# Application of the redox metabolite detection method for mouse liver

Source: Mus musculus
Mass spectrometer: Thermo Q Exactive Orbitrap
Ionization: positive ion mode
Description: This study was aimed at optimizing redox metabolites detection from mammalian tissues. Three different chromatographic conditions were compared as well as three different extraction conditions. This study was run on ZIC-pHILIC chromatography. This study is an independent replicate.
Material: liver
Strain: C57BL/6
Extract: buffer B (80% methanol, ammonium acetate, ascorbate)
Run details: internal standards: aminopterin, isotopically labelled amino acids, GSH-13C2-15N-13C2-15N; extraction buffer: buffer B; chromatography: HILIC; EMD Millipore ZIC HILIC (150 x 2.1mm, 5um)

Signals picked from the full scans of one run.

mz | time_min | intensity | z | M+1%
176.962 | 9.99 | 5.2e4 | - | -
298.976 | 9.99 | 4.4e4 | - | -
226.097 | 9.99 | 3.1e4 | - | -
519.039 | 10.02 | 1.7e5 | - | -
336.140 | 10.02 | 6.4e4 | - | -
335.064 | 10.02 | 5.3e4 | - | -
573.491 | 10.02 | 5.0e4 | - | -
339.070 | 10.02 | 4.3e4 | - | -
379.085 | 10.02 | 3.9e4 | - | -
179.064 | 10.02 | 3.6e4 | - | -
611.101 | 10.02 | 3.2e4 | - | -
177.141 | 10.05 | 1.6e5 | - | -
491.033 | 10.05 | 1.0e5 | - | -
541.021 | 10.05 | 6.4e4 | - | -
468.017 | 10.05 | 5.9e4 | - | -
275.052 | 10.05 | 5.4e4 | - | -
752.071 | 10.05 | 5.4e4 | - | -
388.181 | 10.05 | 4.8e4 | - | -
482.198 | 10.05 | 3.0e4 | - | -
218.150 | 10.09 | 1.8e5 | - | -
136.062 | 10.09 | 1.7e5 | - | -
245.113 | 10.09 | 1.6e5 | - | -
249.063 | 10.09 | 1.5e5 | - | -
162.112 | 10.09 | 1.4e5 | - | -
342.139 | 10.09 | 1.3e5 | - | -
360.150 | 10.09 | 1.0e5 | - | -
649.079 | 10.09 | 6.3e4 | - | -
625.114 | 10.09 | 5.5e4 | - | -
774.054 | 10.09 | 4.9e4 | - | -
342.069 | 10.09 | 4.2e4 | - | -
236.113 | 10.09 | 2.8e4 | - | -
97.028 | 10.12 | 1.5e5 | - | -
139.018 | 10.12 | 1.5e5 | - | -
405.009 | 10.12 | 1.3e5 | - | -
213.016 | 10.12 | 1.3e5 | - | -
422.036 | 10.12 | 1.1e5 | - | -
276.119 | 10.12 | 9.6e4 | - | -
188.055 | 10.12 | 8.4e4 | - | -
671.061 | 10.12 | 7.6e4 | - | -
472.001 | 10.12 | 7.6e4 | 3 | 48
